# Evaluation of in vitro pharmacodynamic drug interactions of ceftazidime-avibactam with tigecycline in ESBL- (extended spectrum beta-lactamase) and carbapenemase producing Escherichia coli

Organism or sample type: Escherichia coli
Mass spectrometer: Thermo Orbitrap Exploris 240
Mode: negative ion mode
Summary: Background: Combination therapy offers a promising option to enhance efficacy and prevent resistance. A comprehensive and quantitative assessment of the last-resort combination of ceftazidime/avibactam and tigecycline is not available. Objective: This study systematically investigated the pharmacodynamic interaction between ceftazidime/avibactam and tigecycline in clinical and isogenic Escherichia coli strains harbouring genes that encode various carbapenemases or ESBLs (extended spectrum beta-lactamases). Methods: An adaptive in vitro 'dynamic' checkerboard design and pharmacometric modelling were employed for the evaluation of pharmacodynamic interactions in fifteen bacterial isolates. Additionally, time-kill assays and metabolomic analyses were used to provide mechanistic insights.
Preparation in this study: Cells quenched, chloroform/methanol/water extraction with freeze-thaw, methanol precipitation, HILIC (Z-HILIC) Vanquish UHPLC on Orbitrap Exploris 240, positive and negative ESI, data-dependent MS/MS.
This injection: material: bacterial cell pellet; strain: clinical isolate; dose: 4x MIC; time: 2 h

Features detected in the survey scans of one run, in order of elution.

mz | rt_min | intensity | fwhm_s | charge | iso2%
96.757 | 8.90 | 2.4e5 | 9 | - | -
82.003 | 8.90 | 2.2e5 | 7 | - | -
456.018 | 8.91 | 1.0e6 | 13 | - | -
117.257 | 8.91 | 1.7e5 | 9 | - | -
305.035 | 8.92 | 1.3e6 | 9 | - | -
620.023 | 8.92 | 7.8e5 | 9 | - | -
305.095 | 8.92 | 6.5e5 | 11 | - | -
636.043 | 8.92 | 5.1e5 | 8 | - | -
768.020 | 8.92 | 4.0e5 | 9 | - | -
605.004 | 8.92 | 2.3e5 | 17 | - | -
447.035 | 8.93 | 5.9e5 | 16 | - | -
283.029 | 8.93 | 4.0e5 | 38 | - | -
76.256 | 8.93 | 3.8e5 | 4 | - | -
523.001 | 8.93 | 3.5e5 | 12 | - | -
850.023 | 8.93 | 2.8e5 | 11 | - | -
140.995 | 8.94 | 1.7e6 | 5 | - | -
141.041 | 8.94 | 1.6e6 | 5 | - | -
387.048 | 8.94 | 5.3e5 | 7 | - | -
457.019 | 8.94 | 4.2e5 | 7 | - | -
140.994 | 8.95 | 2.1e6 | 11 | - | -
472.038 | 8.95 | 5.1e5 | 12 | - | -
390.001 | 8.95 | 3.9e5 | 21 | - | -
222.974 | 8.95 | 3.0e5 | 11 | - | -
61.338 | 8.95 | 2.5e5 | 11 | - | -
158.939 | 8.96 | 2.4e5 | 9 | - | -
621.024 | 8.96 | 2.4e5 | 6 | - | -
727.019 | 8.96 | 2.3e5 | 6 | - | -
649.009 | 8.97 | 4.6e5 | 15 | - | -
88.040 | 8.97 | 4.2e5 | 8 | - | -
223.013 | 8.97 | 3.7e5 | 12 | - | -
223.014 | 8.97 | 3.4e5 | 12 | - | -
174.051 | 8.98 | 1.8e6 | 6 | - | -
502.063 | 8.98 | 9.4e5 | 5 | - | -
338.057 | 8.98 | 8.2e5 | 6 | - | -
666.069 | 8.98 | 5.3e5 | 3 | - | -
584.066 | 8.98 | 5.0e5 | 6 | - | -
256.054 | 8.98 | 3.7e5 | 5 | - | -
416.053 | 8.98 | 3.4e5 | 7 | - | -
472.004 | 8.98 | 2.9e5 | 9 | - | -
872.538 | 8.98 | 2.8e5 | 12 | - | -
171.028 | 8.98 | 1.3e5 | 8 | - | -
420.061 | 8.99 | 9.6e5 | 7 | - | -
170.044 | 8.99 | 4.8e5 | 7 | - | -
731.012 | 8.99 | 3.3e5 | 10 | - | -
748.072 | 8.99 | 3.0e5 | 6 | - | -
498.056 | 8.99 | 2.9e5 | 3 | - | -
528.985 | 8.99 | 1.8e5 | 5 | - | -
141.030 | 8.99 | 1.5e5 | 6 | - | -
363.986 | 8.99 | 1.4e5 | 4 | - | -
305.036 | 9.00 | 7.2e5 | 8 | - | -
809.022 | 9.00 | 2.9e5 | 12 | - | -
551.060 | 9.00 | 2.7e5 | 3 | - | -
738.999 | 9.00 | 2.5e5 | 10 | - | -
334.050 | 9.00 | 2.5e5 | 6 | - | -
82.003 | 9.00 | 1.7e5 | 4 | - | -
140.995 | 9.01 | 9.3e5 | 4 | - | -
567.006 | 9.01 | 6.0e5 | 12 | - | -
196.995 | 9.01 | 5.3e5 | 8 | - | -
141.024 | 9.01 | 2.1e5 | 9 | - | -
307.998 | 9.01 | 1.8e5 | 7 | - | -
448.037 | 9.01 | 1.4e5 | 7 | - | -
92.048 | 9.02 | 1.3e6 | 10 | - | -
427.019 | 9.02 | 3.0e5 | 16 | - | -
112.986 | 9.02 | 2.6e5 | 9 | - | -
269.212 | 9.02 | 1.7e5 | 205 | - | -
470.988 | 9.02 | 1.2e5 | 6 | - | -
485.004 | 9.03 | 6.8e5 | 14 | - | -
611.040 | 9.03 | 1.2e5 | 7 | - | -
656.997 | 9.04 | 3.0e5 | 11 | - | -
345.016 | 9.04 | 2.8e5 | 14 | - | -
686.018 | 9.04 | 1.7e5 | 5 | - | -
410.988 | 9.04 | 1.5e5 | 3 | - | -
867.019 | 9.04 | 1.2e5 | 5 | - | -
263.013 | 9.04 | 1.2e5 | 14 | - | -
552.991 | 9.04 | 9.2e4 | 11 | - | -
241.081 | 9.05 | 6.7e5 | 5 | - | -
323.084 | 9.05 | 2.1e5 | 6 | - | -
405.087 | 9.05 | 1.7e5 | 4 | - | -
61.988 | 9.06 | 1.5e6 | 11 | - | -
244.055 | 9.06 | 1.4e5 | 3 | - | -
821.002 | 9.06 | 1.3e5 | 6 | - | -
143.024 | 9.06 | 1.2e5 | 4 | - | -
445.989 | 9.06 | 7.8e4 | 6 | - | -
143.992 | 9.08 | 1.0e6 | 27 | - | -
159.078 | 9.08 | 6.8e5 | 5 | - | -
320.997 | 9.08 | 3.7e5 | 18 | - | -
305.036 | 9.08 | 3.2e5 | 8 | - | -
305.097 | 9.08 | 1.7e5 | 5 | - | -
387.133 | 9.08 | 1.4e5 | 4 | - | -
487.090 | 9.08 | 1.4e5 | 4 | - | -
223.066 | 9.08 | 9.5e4 | 5 | - | -
141.040 | 9.09 | 8.8e5 | 4 | - | -
545.016 | 9.09 | 1.1e5 | 5 | - | -
61.018 | 9.12 | 2.3e6 | 30 | - | -
299.007 | 9.12 | 1.6e5 | 26 | - | -
366.034 | 9.12 | 7.7e4 | 3 | - | -
614.083 | 9.14 | 2.3e5 | 9 | - | -
205.071 | 9.15 | 9.0e4 | 9 | - | -
282.252 | 9.15 | 8.5e4 | 306 | - | -
76.032 | 9.16 | 1.7e5 | 4 | - | -
696.086 | 9.16 | 1.4e5 | 7 | - | -
450.077 | 9.17 | 5.8e5 | 9 | 1 | -
286.071 | 9.17 | 5.7e5 | 10 | 1 | -
140.995 | 9.17 | 4.8e5 | 6 | - | -
532.080 | 9.17 | 3.5e5 | 9 | 1 | -
203.064 | 9.17 | 2.4e5 | 7 | - | -
518.064 | 9.17 | 9.0e4 | 9 | - | -
388.985 | 9.17 | 8.9e4 | 19 | - | -
600.067 | 9.17 | 7.3e4 | 7 | - | -
266.075 | 9.18 | 1.3e5 | 9 | - | -
119.017 | 9.19 | 8.3e5 | 26 | 1 | -
83.025 | 9.19 | 3.3e5 | 16 | - | -
85.030 | 9.19 | 2.5e5 | 6 | - | -
368.074 | 9.20 | 6.1e5 | 10 | - | -
267.118 | 9.20 | 4.0e5 | 9 | - | -
688.492 | 9.20 | 3.7e5 | 9 | 1 | -
352.214 | 9.20 | 2.2e5 | 19 | - | -
180.023 | 9.20 | 1.1e5 | 9 | - | -
253.145 | 9.20 | 9.3e4 | 12 | - | -
251.059 | 9.20 | 9.0e4 | 24 | - | -
207.042 | 9.21 | 9.7e5 | 19 | - | -
179.038 | 9.21 | 5.3e5 | 28 | - | -
222.031 | 9.21 | 2.3e5 | 12 | 1 | -
121.061 | 9.21 | 2.2e5 | 9 | - | -
76.032 | 9.21 | 2.2e5 | 7 | - | -
702.508 | 9.21 | 1.6e5 | 8 | 1 | -
303.034 | 9.21 | 1.4e5 | 9 | - | -
716.524 | 9.21 | 1.3e5 | 9 | 1 | -
436.062 | 9.21 | 1.2e5 | 11 | - | -
662.476 | 9.21 | 1.0e5 | 9 | - | -
234.976 | 9.21 | 1.0e5 | 76 | - | -
354.059 | 9.21 | 9.7e4 | 10 | - | -
448.150 | 9.21 | 9.5e4 | 6 | - | -
235.122 | 9.21 | 8.6e4 | 17 | - | -
167.033 | 9.21 | 8.5e4 | 6 | - | -
206.039 | 9.21 | 7.9e4 | 17 | - | -
221.031 | 9.22 | 2.5e6 | 11 | 1 | 7
85.030 | 9.22 | 4.0e5 | 4 | - | -
307.068 | 9.22 | 3.2e5 | 6 | 1 | -
190.052 | 9.22 | 3.0e5 | 12 | - | -
367.089 | 9.22 | 1.9e5 | 6 | - | -
258.182 | 9.22 | 1.7e5 | 6 | 1 | -
714.508 | 9.22 | 1.2e5 | 7 | 1 | -
294.179 | 9.22 | 1.1e5 | 10 | - | -
453.126 | 9.22 | 1.0e5 | 4 | - | -
380.124 | 9.23 | 7.9e4 | 9 | - | -
361.056 | 9.23 | 7.3e4 | 6 | - | -
493.085 | 9.24 | 8.5e4 | 8 | 1 | -
156.912 | 9.24 | 7.5e4 | 20 | - | -
141.014 | 9.25 | 5.2e5 | 9 | - | -
323.045 | 9.25 | 2.9e5 | 10 | 1 | 15
585.343 | 9.25 | 7.8e4 | 16 | - | -
141.041 | 9.26 | 1.9e5 | 4 | - | -
425.059 | 9.27 | 7.4e4 | 8 | - | -
86.000 | 9.28 | 8.2e4 | 138 | - | -
61.018 | 9.30 | 2.2e6 | 4 | - | -
156.991 | 9.30 | 7.0e5 | 18 | - | -
65.015 | 9.33 | 1.5e5 | 47 | - | -
61.018 | 9.35 | 2.2e6 | 9 | - | -
83.025 | 9.35 | 5.1e5 | 3 | - | -
106.041 | 9.35 | 2.1e5 | 2 | - | -
73.030 | 9.36 | 3.7e5 | 24 | - | -
129.976 | 9.37 | 1.7e5 | 17 | - | -
202.029 | 9.40 | 7.0e4 | 167 | - | -
202.027 | 9.41 | 1.0e5 | 158 | - | -
73.030 | 9.44 | 3.7e5 | 6 | - | -
127.002 | 9.46 | 2.1e6 | 4 | - | -
174.002 | 9.47 | 6.9e4 | 24 | - | -
127.001 | 9.48 | 2.0e6 | 4 | - | -
156.991 | 9.48 | 7.2e5 | 11 | - | -
83.025 | 9.48 | 5.6e5 | 6 | - | -
217.003 | 9.48 | 4.9e5 | 439 | - | -
140.994 | 9.49 | 1.6e5 | 9 | - | -
61.021 | 9.50 | 7.0e4 | 3 | - | -
156.991 | 9.53 | 6.8e5 | 3 | 1 | 2
73.030 | 9.53 | 3.5e5 | 8 | - | -
123.902 | 9.54 | 2.1e5 | 19 | - | -
116.973 | 9.54 | 1.7e5 | 24 | - | -
235.974 | 9.55 | 1.3e5 | 169 | - | -
132.868 | 9.58 | 4.0e5 | 18 | - | -
344.041 | 9.59 | 2.4e5 | 5 | 1 | -
141.040 | 9.60 | 1.1e5 | 4 | - | -
125.901 | 9.60 | 9.6e4 | 243 | - | -
140.995 | 9.60 | 9.5e4 | 4 | - | -
61.018 | 9.63 | 2.0e6 | 9 | - | -
201.026 | 9.63 | 9.2e5 | 176 | - | -
119.947 | 9.64 | 2.2e5 | 46 | - | -
187.098 | 9.64 | 1.5e5 | 10 | 1 | -
136.863 | 9.64 | 1.1e5 | 19 | - | -
73.030 | 9.65 | 3.4e5 | 3 | - | -
91.030 | 9.65 | 7.6e4 | 70 | - | -
158.939 | 9.67 | 4.4e5 | 24 | - | -
141.039 | 9.68 | 9.3e4 | 3 | - | -
156.991 | 9.69 | 7.2e5 | 9 | - | -
83.025 | 9.70 | 4.6e5 | 13 | - | -
61.018 | 9.71 | 2.1e6 | 4 | - | -
140.994 | 9.71 | 9.2e4 | 3 | - | -
136.863 | 9.72 | 1.2e5 | 13 | - | -
132.868 | 9.73 | 4.6e5 | 8 | - | -
156.991 | 9.75 | 6.9e5 | 6 | - | -
141.040 | 9.75 | 8.1e4 | 20 | - | -
140.995 | 9.75 | 7.6e4 | 10 | - | -
182.922 | 9.76 | 7.0e4 | 48 | - | -
180.924 | 9.77 | 1.6e5 | 60 | - | -
61.018 | 9.78 | 2.0e6 | 7 | - | -
89.025 | 9.78 | 4.2e5 | 23 | - | -
455.098 | 9.78 | 8.2e4 | 8 | 1 | -
388.075 | 9.78 | 8.1e4 | 19 | - | -
77.029 | 9.79 | 1.1e6 | 4 | - | -
74.025 | 9.79 | 1.1e5 | 7 | - | -
320.048 | 9.79 | 9.9e4 | 13 | - | -
293.029 | 9.79 | 7.1e4 | 40 | - | -
159.032 | 9.81 | 2.5e5 | 6 | - | -
61.018 | 9.83 | 2.0e6 | 4 | - | -
61.018 | 9.84 | 2.0e6 | 3 | - | -
203.023 | 9.84 | 1.3e5 | 147 | - | -
61.018 | 9.86 | 1.9e6 | 3 | - | -
121.944 | 9.86 | 7.4e4 | 43 | - | -
156.991 | 9.87 | 6.7e5 | 6 | - | -
155.002 | 9.88 | 3.0e5 | 56 | 1 | -
61.018 | 9.90 | 2.0e6 | 6 | - | -
136.863 | 9.91 | 1.2e5 | 19 | - | -
134.865 | 9.92 | 2.4e5 | 38 | - | -
156.991 | 9.98 | 6.5e5 | 15 | - | -
125.043 | 10.00 | 2.5e5 | 6 | - | -
284.137 | 10.01 | 2.6e5 | 6 | 1 | -
130.992 | 10.01 | 1.2e5 | 7 | - | -
61.018 | 10.04 | 2.0e6 | 6 | - | -
132.868 | 10.04 | 4.6e5 | 6 | - | -
61.018 | 10.07 | 1.8e6 | 4 | - | -
141.014 | 10.09 | 7.7e4 | 14 | - | -
232.925 | 10.10 | 1.1e5 | 96 | - | -
132.868 | 10.11 | 4.3e5 | 8 | - | -
134.866 | 10.11 | 1.3e5 | 68 | - | -
61.018 | 10.13 | 2.0e6 | 6 | - | -
108.043 | 10.13 | 1.2e6 | 3 | - | -
160.083 | 10.13 | 4.3e5 | 3 | - | -
89.025 | 10.13 | 4.0e5 | 43 | - | -
123.902 | 10.15 | 2.3e5 | 47 | - | -
179.056 | 10.15 | 1.7e5 | 26 | 1 | -
166.001 | 10.17 | 1.4e5 | 9 | - | -
193.020 | 10.18 | 1.3e6 | 7 | - | -
190.046 | 10.18 | 4.9e5 | 9 | 1 | -
239.074 | 10.18 | 4.1e5 | 6 | - | -
286.912 | 10.18 | 6.9e4 | 84 | - | -
156.991 | 10.19 | 6.0e5 | 5 | - | -
245.060 | 10.20 | 1.2e5 | 66 | - | -
259.130 | 10.23 | 1.1e5 | 6 | 1 | -
108.043 | 10.24 | 1.7e6 | 3 | - | -
61.018 | 10.26 | 2.0e6 | 3 | - | -
136.863 | 10.27 | 8.6e4 | 3 | - | -
60.017 | 10.30 | 2.5e6 | 3 | 1 | -
146.966 | 10.34 | 2.5e6 | 7 | - | -
61.018 | 10.36 | 2.0e6 | 9 | - | -
156.991 | 10.37 | 6.1e5 | 2 | - | -
160.083 | 10.37 | 6.0e5 | 8 | - | -
73.030 | 10.37 | 3.8e5 | 44 | - | -
131.035 | 10.38 | 1.8e5 | 26 | - | -
123.902 | 10.39 | 2.0e5 | 9 | - | -
136.863 | 10.42 | 1.0e5 | 9 | - | -
179.038 | 10.43 | 1.4e5 | 12 | - | -
61.018 | 10.44 | 1.9e6 | 3 | - | -
106.041 | 10.45 | 1.8e5 | 3 | - | -
136.863 | 10.45 | 9.2e4 | 12 | - | -
146.966 | 10.46 | 2.3e6 | 9 | - | -
132.868 | 10.46 | 3.7e5 | 16 | - | -
172.958 | 10.46 | 2.8e5 | 88 | - | -
259.130 | 10.48 | 1.0e5 | 6 | 1 | -
73.030 | 10.49 | 4.1e5 | 9 | - | -
256.131 | 10.49 | 4.0e5 | 5 | 1 | -
60.017 | 10.50 | 2.4e6 | 2 | - | -
160.083 | 10.50 | 5.9e5 | 7 | - | -
179.038 | 10.51 | 1.5e5 | 7 | - | -
61.018 | 10.55 | 1.9e6 | 4 | - | -
127.001 | 10.56 | 4.8e5 | 4 | - | -
61.989 | 10.56 | 1.2e5 | 4 | - | -
173.082 | 10.58 | 9.6e4 | 22 | - | -
61.018 | 10.59 | 1.9e6 | 3 | - | -
156.991 | 10.60 | 6.2e5 | 12 | - | -
61.018 | 10.61 | 2.0e6 | 6 | - | -
89.025 | 10.61 | 3.6e5 | 7 | - | -
106.041 | 10.61 | 1.4e5 | 4 | - | -
245.115 | 10.64 | 2.1e5 | 6 | 1 | -
132.868 | 10.66 | 3.2e5 | 7 | - | -
160.083 | 10.69 | 5.4e5 | 4 | - | -
127.001 | 10.69 | 4.4e5 | 4 | - | -
83.025 | 10.69 | 3.8e5 | 11 | - | -
156.991 | 10.70 | 5.7e5 | 12 | - | -
61.018 | 10.72 | 2.0e6 | 3 | - | -
127.001 | 10.73 | 4.2e5 | 16 | - | -
106.041 | 10.73 | 1.9e5 | 2 | - | -
136.863 | 10.76 | 8.6e4 | 8 | - | -
160.083 | 10.77 | 5.1e5 | 4 | - | -
179.038 | 10.78 | 1.6e5 | 14 | - | -
146.966 | 10.79 | 2.2e6 | 9 | - | -
61.018 | 10.79 | 2.0e6 | 4 | - | -
116.929 | 10.79 | 4.6e5 | 21 | - | -
61.018 | 10.82 | 1.9e6 | 4 | - | -
243.028 | 10.84 | 8.5e4 | 8 | - | -
61.018 | 10.85 | 2.0e6 | 6 | - | -
106.041 | 10.90 | 1.6e5 | 4 | - | -
83.025 | 10.91 | 4.3e5 | 28 | - | -
410.564 | 10.91 | 1.0e5 | 7 | - | -
172.958 | 10.93 | 2.7e5 | 41 | - | -
146.966 | 10.94 | 2.0e6 | 5 | - | -
73.030 | 10.95 | 3.9e5 | 9 | - | -
61.018 | 10.96 | 2.0e6 | 3 | - | -
245.115 | 10.96 | 1.3e6 | 6 | 1 | 1
131.035 | 10.97 | 3.7e5 | 35 | - | -
158.939 | 10.97 | 3.6e5 | 33 | - | -
288.120 | 10.98 | 3.4e5 | 6 | 1 | -
132.868 | 10.99 | 3.8e5 | 5 | - | -
249.055 | 11.01 | 5.6e5 | 6 | 1 | 4
127.002 | 11.01 | 3.6e5 | 19 | - | -
271.037 | 11.03 | 8.2e4 | 7 | - | -
132.868 | 11.04 | 4.2e5 | 3 | - | -
136.863 | 11.06 | 1.1e5 | 21 | - | -
146.966 | 11.10 | 2.1e6 | 14 | - | -
158.940 | 11.10 | 3.5e5 | 3 | - | -
61.018 | 11.13 | 2.0e6 | 2 | - | -
156.991 | 11.13 | 5.5e5 | 8 | - | -
278.019 | 11.13 | 1.1e5 | 89 | - | -
60.017 | 11.14 | 2.4e6 | 4 | 1 | -
156.991 | 11.16 | 5.2e5 | 10 | - | -
73.030 | 11.17 | 3.9e5 | 12 | - | -
194.906 | 11.18 | 9.3e5 | 39 | - | -
276.023 | 11.18 | 2.7e5 | 93 | - | -
136.863 | 11.19 | 7.9e4 | 6 | - | -
158.939 | 11.20 | 3.3e5 | 11 | - | -
61.018 | 11.21 | 1.9e6 | 5 | - | -
210.932 | 11.23 | 8.2e4 | 43 | - | -
61.018 | 11.24 | 2.1e6 | 7 | - | -
160.083 | 11.24 | 6.5e5 | 31 | - | -
657.125 | 11.24 | 8.0e4 | 6 | - | -
194.906 | 11.25 | 1.6e6 | 7 | - | -
410.062 | 11.25 | 1.1e5 | 9 | 1 | -
344.033 | 11.26 | 3.1e5 | 8 | 1 | -
307.075 | 11.26 | 1.6e5 | 5 | - | -
428.060 | 11.26 | 1.6e5 | 9 | 1 | -
272.089 | 11.26 | 1.4e5 | 5 | - | -
653.140 | 11.26 | 1.3e5 | 5 | 1 | -
406.003 | 11.26 | 1.2e5 | 4 | 1 | 22
675.122 | 11.26 | 7.6e4 | 6 | 1 | -
328.059 | 11.27 | 8.6e5 | 8 | 1 | 4
245.115 | 11.27 | 6.6e5 | 4 | 1 | -
155.002 | 11.27 | 5.4e5 | 80 | 1 | -
89.025 | 11.27 | 3.8e5 | 22 | - | -
106.041 | 11.27 | 2.5e5 | 2 | - | -
635.142 | 11.27 | 1.9e5 | 5 | 1 | -
613.161 | 11.27 | 9.9e4 | 5 | 1 | -
109.041 | 11.27 | 7.6e4 | 56 | - | -
73.030 | 11.28 | 4.3e5 | 5 | - | -
179.038 | 11.28 | 1.7e5 | 58 | 1 | -
158.912 | 11.28 | 7.2e4 | 3 | - | -
350.041 | 11.29 | 7.8e4 | 9 | - | -
167.878 | 11.30 | 2.7e5 | 5 | - | -
169.878 | 11.30 | 2.5e5 | 5 | - | -
208.935 | 11.30 | 1.9e5 | 87 | - | -
160.912 | 11.30 | 1.0e5 | 4 | - | -
169.875 | 11.30 | 8.6e4 | 5 | - | -
160.083 | 11.32 | 6.5e5 | 4 | - | -
89.025 | 11.32 | 3.5e5 | 4 | - | -
171.875 | 11.32 | 7.7e4 | 4 | - | -
272.884 | 11.35 | 2.5e5 | 31 | - | -
146.966 | 11.36 | 1.5e6 | 8 | - | -
250.982 | 11.36 | 1.3e5 | 54 | - | -
119.947 | 11.36 | 7.7e4 | 8 | - | -
73.030 | 11.37 | 4.4e5 | 8 | - | -
156.991 | 11.38 | 5.0e5 | 5 | - | -
134.866 | 11.39 | 8.8e4 | 24 | - | -
156.991 | 11.41 | 4.6e5 | 14 | - | -
235.954 | 11.41 | 9.9e4 | 21 | - | -
313.931 | 11.41 | 9.0e4 | 17 | - | -
160.083 | 11.42 | 5.0e5 | 4 | - | -
262.018 | 11.42 | 8.7e4 | 4 | - | -
73.568 | 11.42 | 7.5e4 | 3 | - | -
61.018 | 11.44 | 2.1e6 | 11 | - | -
177.041 | 11.44 | 2.3e5 | 6 | 1 | -
540.054 | 11.45 | 1.5e6 | 6 | 1 | 3
158.939 | 11.45 | 4.7e5 | 34 | - | -
662.604 | 11.45 | 1.8e5 | 4 | - | -
744.105 | 11.45 | 1.8e5 | 6 | 1 | 18
73.568 | 11.45 | 1.3e5 | 3 | - | -
760.079 | 11.45 | 7.7e4 | 6 | 1 | -
159.940 | 11.45 | 7.1e4 | 41 | - | -
720.060 | 11.45 | 7.1e4 | 6 | - | -
61.018 | 11.46 | 2.0e6 | 4 | - | -
135.895 | 11.46 | 2.2e5 | 23 | - | -
133.052 | 11.46 | 1.6e5 | 2 | - | -
132.900 | 11.47 | 1.0e5 | 21 | - | -
75.009 | 11.47 | 8.5e4 | 174 | - | -
137.892 | 11.47 | 8.0e4 | 20 | - | -
457.106 | 11.48 | 1.1e5 | 5 | - | -
191.020 | 11.48 | 8.7e4 | 2 | - | -
151.058 | 11.48 | 7.0e4 | 5 | - | -
403.556 | 11.49 | 1.3e6 | 6 | 2 | -
133.052 | 11.49 | 6.5e5 | 2 | - | -
73.030 | 11.49 | 4.4e5 | 4 | - | -
168.028 | 11.49 | 7.2e4 | 6 | - | -
134.895 | 11.50 | 2.3e6 | 21 | - | -
